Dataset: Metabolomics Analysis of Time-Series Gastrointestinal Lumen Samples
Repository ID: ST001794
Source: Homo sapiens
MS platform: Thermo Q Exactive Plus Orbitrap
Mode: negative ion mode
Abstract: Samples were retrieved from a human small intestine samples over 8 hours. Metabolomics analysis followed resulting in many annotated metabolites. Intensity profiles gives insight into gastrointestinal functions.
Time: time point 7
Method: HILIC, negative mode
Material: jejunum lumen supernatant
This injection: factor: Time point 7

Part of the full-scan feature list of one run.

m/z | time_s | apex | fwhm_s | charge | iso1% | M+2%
89.023 | 132 | 3.6e5 | 1 | - | - | -
359.097 | 132 | 1.5e5 | 5 | - | - | -
495.306 | 132 | 1.4e5 | 4 | 1 | 27 | -
134.893 | 132 | 5.0e5 | 3 | - | - | -
132.866 | 132 | 4.6e5 | 2 | - | - | -
112.984 | 132 | 2.8e5 | 5 | - | - | -
63.991 | 132 | 1.2e5 | 2 | - | - | -
145.049 | 133 | 5.9e5 | 2 | 1 | 7 | -
400.050 | 133 | 4.1e5 | 9 | 1 | 17 | 4
161.912 | 133 | 3.4e5 | 2 | - | - | -
214.879 | 133 | 9.5e4 | 11 | - | - | -
89.023 | 133 | 3.4e5 | 3 | - | - | -
133.013 | 133 | 2.0e5 | 4 | - | - | -
210.024 | 134 | 2.7e5 | 7 | 1 | 9 | -
65.013 | 134 | 2.7e5 | 10 | - | - | -
241.898 | 134 | 1.9e5 | 9 | - | - | -
132.866 | 134 | 4.7e5 | 3 | - | - | -
503.031 | 134 | 1.2e5 | 6 | 1 | 24 | -
251.513 | 135 | 1.9e5 | 8 | - | - | -
225.869 | 135 | 1.2e5 | 9 | - | - | -
223.871 | 135 | 5.4e5 | 9 | - | - | -
61.995 | 135 | 3.4e5 | 2 | - | - | -
165.039 | 135 | 1.2e5 | 5 | - | - | -
540.134 | 135 | 1.2e5 | 7 | 1 | 31 | -
263.015 | 135 | 1.1e5 | 12 | - | - | -
247.891 | 135 | 8.2e4 | 9 | - | - | -
63.991 | 136 | 2.4e5 | 4 | - | - | -
136.890 | 136 | 1.9e5 | 11 | - | - | -
112.984 | 136 | 2.1e5 | 1 | - | - | -
115.002 | 136 | 1.6e5 | 6 | - | - | -
161.883 | 136 | 1.3e5 | 9 | - | - | -
89.023 | 136 | 3.5e5 | 3 | - | - | -
250.891 | 136 | 3.2e5 | 7 | - | - | -
186.904 | 136 | 1.8e5 | 9 | - | - | -
133.013 | 137 | 1.9e5 | 4 | - | - | -
134.893 | 137 | 5.4e5 | 3 | - | - | -
248.921 | 138 | 5.9e5 | 11 | - | - | -
134.893 | 138 | 5.8e5 | 1 | - | - | -
161.912 | 138 | 5.1e5 | 6 | - | - | -
245.894 | 138 | 5.0e5 | 9 | - | - | -
227.996 | 138 | 2.6e5 | 6 | 1 | 9 | 3
63.991 | 138 | 2.3e5 | 4 | - | - | -
240.901 | 138 | 2.2e5 | 8 | - | - | -
62.984 | 138 | 1.3e5 | 8 | - | - | -
204.931 | 138 | 1.1e5 | 11 | - | - | -
231.942 | 138 | 8.6e4 | 11 | - | - | -
180.032 | 138 | 8.0e4 | 5 | - | - | -
135.893 | 138 | 7.9e4 | 10 | - | - | -
159.885 | 138 | 2.3e5 | 9 | - | - | -
188.902 | 138 | 7.9e4 | 9 | - | - | -
101.932 | 139 | 2.3e5 | 2 | - | - | -
239.091 | 139 | 1.7e5 | 3 | 1 | 14 | -
197.067 | 139 | 1.5e5 | 5 | 1 | 6 | -
288.057 | 139 | 1.1e5 | 4 | - | - | -
144.065 | 139 | 1.4e5 | 4 | - | - | -
132.866 | 140 | 5.4e5 | 3 | - | - | -
144.922 | 140 | 5.1e5 | 3 | - | - | -
309.118 | 140 | 1.3e5 | 5 | 1 | 15 | -
236.004 | 140 | 1.2e5 | 13 | - | - | -
196.852 | 141 | 2.3e5 | 13 | - | - | -
194.854 | 141 | 2.4e5 | 13 | - | - | -
61.977 | 141 | 9.0e4 | 2 | - | - | -
75.007 | 141 | 1.1e5 | 2 | - | - | -
204.980 | 141 | 2.4e5 | 14 | - | - | -
216.980 | 141 | 1.5e5 | 5 | 1 | 7 | -
135.043 | 143 | 1.9e5 | 5 | - | - | -
84.007 | 143 | 1.4e5 | 3 | - | - | -
132.866 | 143 | 6.3e5 | 3 | - | - | -
111.007 | 143 | 2.3e5 | 2 | - | - | -
65.013 | 143 | 2.2e5 | 5 | - | - | -
377.069 | 143 | 2.5e5 | 6 | 1 | 19 | -
210.024 | 143 | 1.4e5 | 4 | - | - | -
119.945 | 143 | 1.4e5 | 5 | - | - | -
249.060 | 143 | 1.4e5 | 7 | 1 | 11 | -
479.007 | 143 | 9.6e4 | 4 | 1 | 16 | -
502.083 | 143 | 8.0e4 | 5 | - | - | -
117.054 | 143 | 8.0e4 | 25 | - | - | -
133.013 | 143 | 1.8e5 | 5 | - | - | -
228.008 | 144 | 2.0e5 | 6 | - | - | -
71.012 | 144 | 1.3e5 | 7 | - | - | -
85.028 | 144 | 1.9e5 | 3 | - | - | -
144.922 | 144 | 6.3e5 | 5 | - | - | -
83.012 | 144 | 1.0e5 | 5 | - | - | -
340.102 | 145 | 1.4e5 | 4 | - | - | -
117.017 | 145 | 1.3e5 | 6 | - | - | -
163.023 | 145 | 1.0e5 | 5 | - | - | -
173.025 | 145 | 3.6e5 | 5 | - | - | -
99.007 | 145 | 2.2e5 | 7 | - | - | -
85.028 | 145 | 1.9e5 | 3 | - | - | -
75.007 | 145 | 1.6e5 | 5 | - | - | -
111.007 | 145 | 2.7e5 | 5 | 1 | 7 | -
129.054 | 145 | 1.9e5 | 4 | - | - | -
419.191 | 145 | 9.8e4 | 4 | - | - | -
251.002 | 145 | 9.8e4 | 5 | - | - | -
172.028 | 145 | 9.8e4 | 5 | - | - | -
211.046 | 146 | 1.3e5 | 5 | - | - | -
116.927 | 146 | 4.1e5 | 9 | - | - | -
133.013 | 146 | 2.0e5 | 2 | - | - | -
135.043 | 146 | 1.9e5 | 13 | - | - | -
101.932 | 146 | 2.9e5 | 4 | - | - | -
171.011 | 147 | 3.1e5 | 5 | 1 | 9 | -
241.071 | 147 | 2.0e5 | 5 | 1 | 14 | -
84.007 | 147 | 1.8e5 | 4 | - | - | -
129.054 | 147 | 3.2e5 | 3 | 1 | 7 | -
65.013 | 147 | 2.2e5 | 2 | - | - | -
257.077 | 147 | 1.7e5 | 11 | 1 | 13 | 6
84.007 | 148 | 2.0e5 | 2 | - | - | -
75.007 | 149 | 1.1e5 | 3 | - | - | -
111.018 | 149 | 8.9e4 | 1 | - | - | -
96.958 | 149 | 8.6e4 | 2 | - | - | -
369.027 | 149 | 2.4e5 | 7 | 1 | 15 | 4
132.866 | 149 | 6.4e5 | 3 | - | - | -
101.932 | 149 | 2.6e5 | 5 | - | - | -
391.033 | 150 | 3.4e5 | 23 | - | - | -
161.044 | 150 | 3.1e5 | 6 | - | - | -
84.007 | 150 | 1.5e5 | 2 | - | - | -
133.013 | 151 | 2.0e5 | 7 | - | - | -
439.159 | 151 | 1.2e5 | 5 | - | - | -
132.866 | 152 | 6.3e5 | 2 | - | - | -
84.007 | 152 | 2.0e5 | 3 | - | - | -
87.007 | 152 | 1.7e5 | 22 | - | - | -
144.065 | 152 | 8.7e4 | 4 | - | - | -
432.310 | 152 | 2.2e5 | 5 | 1 | 33 | 5
173.044 | 152 | 1.1e5 | 16 | 1 | 10 | -
129.054 | 153 | 2.3e5 | 2 | - | - | -
167.033 | 153 | 1.3e5 | 6 | - | - | -
108.020 | 153 | 1.3e5 | 5 | - | - | -
309.118 | 154 | 1.1e5 | 9 | - | - | -
101.932 | 154 | 2.4e5 | 2 | - | - | -
65.013 | 154 | 2.3e5 | 5 | - | - | -
129.054 | 155 | 2.4e5 | 8 | - | - | -
133.013 | 155 | 1.9e5 | 2 | - | - | -
195.809 | 155 | 8.0e4 | 32 | - | - | -
132.866 | 155 | 6.4e5 | 2 | - | - | -
217.107 | 155 | 9.4e4 | 5 | - | - | -
299.089 | 155 | 8.4e4 | 6 | 1 | 13 | -
116.927 | 155 | 4.2e5 | 8 | - | - | -
159.028 | 155 | 1.5e5 | 5 | 1 | 7 | -
101.932 | 156 | 2.7e5 | 2 | - | - | -
158.081 | 156 | 2.1e5 | 10 | 1 | 10 | -
132.866 | 156 | 6.4e5 | 1 | - | - | -
92.926 | 156 | 1.2e5 | 12 | - | - | -
471.240 | 156 | 9.8e4 | 18 | 1 | 28 | -
97.028 | 156 | 8.7e4 | 5 | - | - | -
395.209 | 156 | 8.1e4 | 11 | 1 | 24 | -
133.013 | 156 | 1.8e5 | 1 | - | - | -
189.018 | 157 | 2.4e5 | 15 | - | - | -
134.893 | 157 | 1.4e5 | 2 | - | - | -
116.024 | 158 | 1.2e5 | 12 | - | - | -
133.013 | 158 | 1.9e5 | 3 | - | - | -
84.007 | 158 | 2.0e5 | 4 | - | - | -
219.050 | 158 | 8.5e4 | 6 | - | - | -
94.923 | 159 | 9.1e4 | 29 | - | - | -
132.866 | 159 | 6.3e5 | 2 | - | - | -
253.092 | 159 | 1.4e5 | 6 | 1 | 10 | -
415.196 | 159 | 1.1e5 | 5 | 1 | 22 | -
116.927 | 159 | 4.1e5 | 3 | - | - | -
215.091 | 160 | 9.1e4 | 4 | 1 | 14 | -
101.932 | 160 | 2.3e5 | 2 | - | - | -
65.013 | 161 | 2.1e5 | 2 | - | - | -
515.303 | 161 | 1.8e5 | 22 | 1 | 35 | -
92.926 | 161 | 1.4e5 | 18 | - | - | -
116.927 | 162 | 4.0e5 | 6 | - | - | -
133.013 | 163 | 2.0e5 | 4 | - | - | -
84.007 | 163 | 1.7e5 | 2 | - | - | -
134.893 | 163 | 1.7e5 | 7 | - | - | -
197.807 | 163 | 9.4e4 | 32 | - | - | -
101.932 | 164 | 2.4e5 | 1 | - | - | -
369.027 | 164 | 4.1e5 | 7 | 1 | 16 | 3
391.123 | 164 | 3.8e5 | 5 | 1 | 18 | 4
246.991 | 164 | 3.5e5 | 6 | - | - | -
325.047 | 164 | 9.9e4 | 10 | - | - | -
381.094 | 164 | 1.4e5 | 5 | 1 | 20 | 32
289.071 | 165 | 3.4e5 | 10 | - | - | -
241.082 | 165 | 1.1e5 | 12 | 1 | 11 | -
101.932 | 165 | 2.6e5 | 4 | - | - | -
133.013 | 165 | 1.8e5 | 1 | - | - | -
347.089 | 165 | 9.6e4 | 7 | - | - | -
65.013 | 166 | 2.4e5 | 5 | - | - | -
393.175 | 167 | 1.1e5 | 5 | 1 | 19 | -
131.033 | 167 | 2.8e5 | 2 | - | - | -
383.043 | 167 | 8.1e4 | 10 | 1 | 23 | -
116.927 | 168 | 3.9e5 | 5 | - | - | -
115.002 | 168 | 1.2e5 | 32 | - | - | -
232.975 | 168 | 2.9e5 | 5 | 1 | 9 | 6
116.919 | 168 | 1.5e5 | 47 | - | - | -
75.007 | 169 | 1.1e5 | 12 | - | - | -
160.934 | 169 | 1.6e5 | 33 | - | - | -
98.905 | 169 | 8.6e4 | 30 | - | - | -
133.013 | 170 | 1.6e5 | 2 | - | - | -
65.013 | 171 | 2.3e5 | 1 | - | - | -
287.087 | 171 | 1.5e5 | 12 | 1 | 12 | -
98.905 | 172 | 2.1e5 | 2 | - | - | -
108.934 | 172 | 1.4e5 | 16 | - | - | -
173.827 | 173 | 1.9e5 | 6 | - | - | -
136.861 | 173 | 5.0e5 | 21 | - | - | -
98.905 | 173 | 2.3e5 | 2 | - | - | -
277.059 | 174 | 1.3e5 | 12 | 1 | 15 | 29
221.902 | 174 | 1.2e5 | 32 | - | - | -
138.858 | 174 | 8.3e4 | 17 | - | - | -
119.030 | 174 | 3.0e5 | 5 | - | - | -
293.042 | 174 | 2.4e5 | 6 | 1 | 15 | 31
200.019 | 174 | 9.0e4 | 14 | - | - | -
183.005 | 174 | 8.3e4 | 8 | - | - | -
103.038 | 175 | 5.6e5 | 2 | - | - | -
187.940 | 175 | 4.0e5 | 20 | - | - | -
269.042 | 175 | 3.2e5 | 10 | 1 | 14 | 32
195.012 | 175 | 1.8e5 | 4 | - | - | -
98.938 | 175 | 1.4e5 | 14 | - | - | -
461.157 | 175 | 9.4e4 | 6 | 1 | 24 | 27
133.013 | 175 | 6.1e5 | 4 | - | - | -
113.023 | 175 | 4.0e5 | 7 | 1 | 6 | -
167.033 | 175 | 3.7e5 | 7 | 1 | 13 | -
87.044 | 175 | 3.5e5 | 4 | - | - | -
257.066 | 175 | 2.4e5 | 9 | 1 | 12 | 17
210.982 | 175 | 1.3e5 | 9 | - | - | -
154.997 | 175 | 1.1e5 | 8 | - | - | -
247.998 | 175 | 1.1e5 | 3 | - | - | -
471.185 | 175 | 9.6e4 | 5 | 1 | 26 | -
157.013 | 175 | 9.3e4 | 6 | - | - | -
99.044 | 175 | 8.8e4 | 9 | - | - | -
72.991 | 175 | 8.7e4 | 10 | - | - | -
219.049 | 175 | 8.1e4 | 5 | - | - | -
130.049 | 176 | 3.4e5 | 3 | 1 | 5 | -
173.044 | 176 | 3.0e5 | 7 | - | - | -
173.961 | 176 | 2.7e5 | 5 | - | - | -
99.007 | 176 | 2.2e5 | 3 | - | - | -
115.002 | 176 | 2.1e5 | 10 | - | - | -
137.023 | 176 | 8.0e4 | 10 | - | - | -
415.196 | 176 | 8.0e4 | 5 | - | - | -
251.011 | 176 | 2.1e5 | 4 | 2 | 24 | -
96.958 | 176 | 1.4e5 | 11 | - | - | -
232.930 | 176 | 1.4e5 | 14 | - | - | -
266.017 | 176 | 1.2e5 | 5 | 2 | 23 | -
193.034 | 176 | 1.1e5 | 7 | - | - | -
233.040 | 176 | 1.1e5 | 7 | - | - | -
124.986 | 176 | 1.0e5 | 21 | - | - | -
325.183 | 177 | 2.8e5 | 7 | 1 | 17 | -
98.905 | 177 | 2.7e5 | 7 | - | - | -
65.013 | 177 | 2.5e5 | 12 | - | - | -
87.007 | 177 | 2.3e5 | 9 | - | - | -
117.018 | 177 | 2.1e5 | 7 | - | - | -
207.050 | 177 | 1.9e5 | 7 | - | - | -
145.049 | 177 | 1.2e5 | 7 | - | - | -
245.012 | 177 | 1.2e5 | 4 | 2 | 27 | -
297.152 | 177 | 1.1e5 | 7 | 1 | 22 | -
172.956 | 177 | 9.9e4 | 5 | - | - | -
102.930 | 177 | 9.6e4 | 79 | - | - | -
259.017 | 177 | 9.4e4 | 4 | 2 | 27 | -
111.043 | 177 | 9.2e4 | 7 | - | - | -
142.997 | 177 | 9.1e4 | 8 | - | - | -
157.049 | 177 | 8.9e4 | 6 | - | - | -
220.975 | 177 | 5.1e5 | 6 | 1 | 7 | -
391.123 | 177 | 3.8e5 | 5 | 1 | 19 | -
163.060 | 177 | 3.7e5 | 6 | 1 | 8 | -
243.027 | 177 | 3.7e5 | 8 | 1 | 8 | 29
101.932 | 177 | 3.4e5 | 10 | - | - | -
219.013 | 177 | 3.3e5 | 37 | - | - | -
311.167 | 177 | 2.8e5 | 7 | 1 | 20 | 6
75.007 | 177 | 1.8e5 | 11 | - | - | -
265.147 | 177 | 1.6e5 | 7 | - | - | -
233.065 | 177 | 1.5e5 | 7 | - | - | -
140.984 | 177 | 1.5e5 | 54 | - | - | -
117.927 | 177 | 1.4e5 | 8 | - | - | -
263.022 | 177 | 1.1e5 | 8 | - | - | -
141.018 | 177 | 9.6e4 | 9 | - | - | -
99.007 | 178 | 1.9e5 | 6 | - | - | -
143.033 | 178 | 9.0e4 | 11 | - | - | -
229.514 | 178 | 2.4e5 | 4 | - | - | -
381.094 | 178 | 1.2e5 | 6 | - | - | -
196.024 | 178 | 8.1e4 | 9 | - | - | -
165.018 | 179 | 2.9e5 | 10 | - | - | -
568.293 | 179 | 2.1e5 | 6 | - | - | -
419.227 | 179 | 1.0e5 | 5 | 1 | 22 | -
189.056 | 179 | 1.0e5 | 5 | - | - | -
261.061 | 179 | 8.8e4 | 8 | - | - | -
203.072 | 179 | 8.4e4 | 3 | - | - | -
115.013 | 179 | 8.4e4 | 6 | - | - | -
173.925 | 179 | 1.7e5 | 7 | - | - | -
195.029 | 179 | 1.4e5 | 97 | 1 | 14 | -
99.924 | 179 | 1.2e5 | 119 | - | - | -
111.005 | 179 | 9.7e4 | 6 | - | - | -
165.040 | 179 | 9.6e4 | 7 | - | - | -
208.984 | 179 | 3.9e5 | 9 | - | - | -
129.935 | 179 | 1.5e5 | 6 | - | - | -
116.024 | 179 | 1.1e5 | 20 | - | - | -
393.175 | 179 | 8.3e4 | 7 | - | - | -
134.893 | 180 | 2.2e5 | 9 | - | - | -
192.065 | 180 | 1.4e5 | 11 | 1 | 12 | -
235.996 | 180 | 1.2e5 | 13 | - | - | -
84.007 | 181 | 2.2e5 | 19 | - | - | -
297.037 | 181 | 1.2e5 | 17 | - | - | -
217.015 | 181 | 9.3e4 | 5 | - | - | -
102.955 | 181 | 8.6e4 | 43 | - | - | -
160.934 | 181 | 2.9e5 | 23 | - | - | -
173.827 | 181 | 1.6e5 | 20 | - | - | -
221.902 | 181 | 1.2e5 | 88 | - | - | -
171.830 | 182 | 6.2e5 | 22 | - | - | -
94.923 | 182 | 8.4e4 | 7 | - | - | -
134.893 | 183 | 1.5e5 | 2 | - | - | -
377.180 | 184 | 1.5e5 | 5 | 1 | 18 | -
92.926 | 184 | 1.4e5 | 4 | - | - | -
133.013 | 184 | 2.1e5 | 1 | - | - | -
133.990 | 184 | 5.6e5 | 8 | 1 | 5 | -
98.905 | 186 | 1.2e5 | 15 | - | - | -
116.024 | 187 | 1.2e5 | 21 | - | - | -
116.919 | 188 | 1.5e5 | 18 | 1 | 9 | -
163.060 | 188 | 1.1e5 | 7 | - | - | -
101.932 | 188 | 2.7e5 | 1 | - | - | -
84.007 | 188 | 1.7e5 | 5 | - | - | -
245.060 | 188 | 1.4e5 | 6 | - | - | -
98.938 | 188 | 1.0e5 | 2 | - | - | -
243.063 | 189 | 4.2e5 | 7 | - | - | -
92.926 | 189 | 1.4e5 | 22 | - | - | -
101.932 | 189 | 2.6e5 | 2 | - | - | -
65.013 | 189 | 2.2e5 | 2 | - | - | -
257.042 | 190 | 9.9e4 | 15 | - | - | -
133.013 | 190 | 1.9e5 | 2 | 1 | 6 | -
61.987 | 191 | 5.3e5 | 5 | - | - | -
113.023 | 191 | 1.2e5 | 7 | - | - | -
311.113 | 191 | 1.1e5 | 8 | - | - | -
115.038 | 192 | 1.3e5 | 12 | 1 | 7 | -
133.013 | 193 | 1.6e5 | 2 | - | - | -
75.007 | 193 | 1.1e5 | 9 | - | - | -
377.180 | 194 | 2.0e5 | 9 | 1 | 21 | -
84.007 | 194 | 2.1e5 | 3 | - | - | -
98.938 | 194 | 1.1e5 | 9 | - | - | -
113.023 | 195 | 1.1e5 | 2 | - | - | -
89.023 | 197 | 4.4e5 | 10 | - | - | -
133.013 | 197 | 1.9e5 | 4 | - | - | -
230.996 | 197 | 1.6e5 | 6 | 1 | 11 | -
75.007 | 197 | 1.0e5 | 1 | - | - | -
113.023 | 197 | 1.2e5 | 1 | - | - | -
61.987 | 197 | 5.1e5 | 3 | - | - | -
264.087 | 197 | 1.3e5 | 12 | - | - | -
101.023 | 197 | 8.9e4 | 6 | - | - | -
101.932 | 197 | 2.7e5 | 4 | - | - | -
129.018 | 198 | 4.6e5 | 4 | 1 | 6 | -
111.007 | 198 | 1.8e5 | 10 | - | - | -
87.007 | 198 | 1.1e5 | 3 | - | - | -
240.035 | 198 | 1.1e5 | 6 | - | - | -
223.045 | 198 | 6.3e5 | 6 | 1 | 8 | -
65.013 | 198 | 2.8e5 | 2 | - | - | -
147.028 | 199 | 4.0e5 | 7 | 1 | 6 | -
61.987 | 199 | 4.9e5 | 4 | - | - | -
116.927 | 199 | 4.2e5 | 7 | - | - | -
362.072 | 199 | 1.3e5 | 25 | 1 | 20 | -
84.007 | 199 | 1.6e5 | 4 | - | - | -
98.938 | 199 | 1.1e5 | 2 | - | - | -
84.007 | 200 | 2.1e5 | 4 | - | - | -
96.958 | 200 | 1.1e5 | 3 | - | - | -
85.028 | 200 | 8.2e4 | 34 | - | - | -
65.013 | 201 | 2.4e5 | 6 | 1 | 4 | -
101.023 | 201 | 7.9e4 | 2 | - | - | -
133.013 | 202 | 1.9e5 | 5 | - | - | -
87.007 | 202 | 1.0e5 | 3 | - | - | -
240.138 | 202 | 2.0e5 | 7 | 1 | 11 | -
165.040 | 202 | 6.1e5 | 10 | 1 | 7 | -
153.040 | 202 | 1.6e5 | 4 | - | - | -
101.932 | 203 | 2.5e5 | 2 | - | - | -
140.984 | 203 | 1.0e5 | 33 | - | - | -
113.023 | 204 | 1.4e5 | 10 | - | - | -
61.987 | 204 | 4.8e5 | 3 | - | - | -
65.013 | 205 | 2.1e5 | 2 | - | - | -
84.007 | 205 | 1.9e5 | 2 | - | - | -
96.958 | 205 | 1.2e5 | 3 | - | - | -
159.028 | 206 | 2.6e5 | 4 | 1 | 7 | -
134.893 | 207 | 1.7e5 | 4 | - | - | -
98.938 | 207 | 1.2e5 | 8 | - | - | -
61.987 | 207 | 5.4e5 | 12 | - | - | -
215.055 | 207 | 3.2e5 | 7 | - | - | -
65.013 | 207 | 2.3e5 | 1 | - | - | -
92.926 | 207 | 1.3e5 | 7 | - | - | -
97.028 | 207 | 9.8e4 | 7 | - | - | -
96.958 | 207 | 9.8e4 | 5 | - | - | -
143.033 | 207 | 9.1e4 | 17 | - | - | -
94.923 | 207 | 9.0e4 | 24 | - | - | -
152.034 | 207 | 8.9e4 | 6 | - | - | -
133.013 | 207 | 2.0e5 | 6 | - | - | -
116.927 | 208 | 4.5e5 | 12 | - | - | -
101.932 | 208 | 3.1e5 | 6 | - | - | -
185.044 | 208 | 1.0e5 | 8 | - | - | -
87.007 | 208 | 1.2e5 | 8 | - | - | -
245.029 | 208 | 9.5e4 | 11 | - | - | -
281.006 | 208 | 1.6e5 | 10 | 1 | 10 | -
98.938 | 208 | 1.1e5 | 2 | - | - | -
101.932 | 209 | 2.4e5 | 2 | 1 | 9 | -
103.038 | 209 | 1.5e5 | 3 | 1 | 4 | -
75.007 | 209 | 1.1e5 | 7 | - | - | -
133.013 | 210 | 1.9e5 | 4 | - | - | -
75.007 | 210 | 9.6e4 | 2 | - | - | -
101.932 | 211 | 2.8e5 | 1 | - | - | -
113.023 | 211 | 1.5e5 | 7 | - | - | -
203.035 | 211 | 1.4e5 | 11 | - | - | -
239.076 | 211 | 1.2e5 | 5 | 1 | 9 | -
141.018 | 211 | 4.4e5 | 6 | 1 | 7 | -
84.007 | 211 | 1.9e5 | 1 | - | - | -
116.024 | 211 | 1.1e5 | 5 | - | - | -
65.013 | 212 | 2.6e5 | 3 | - | - | -
96.958 | 212 | 1.1e5 | 2 | - | - | -
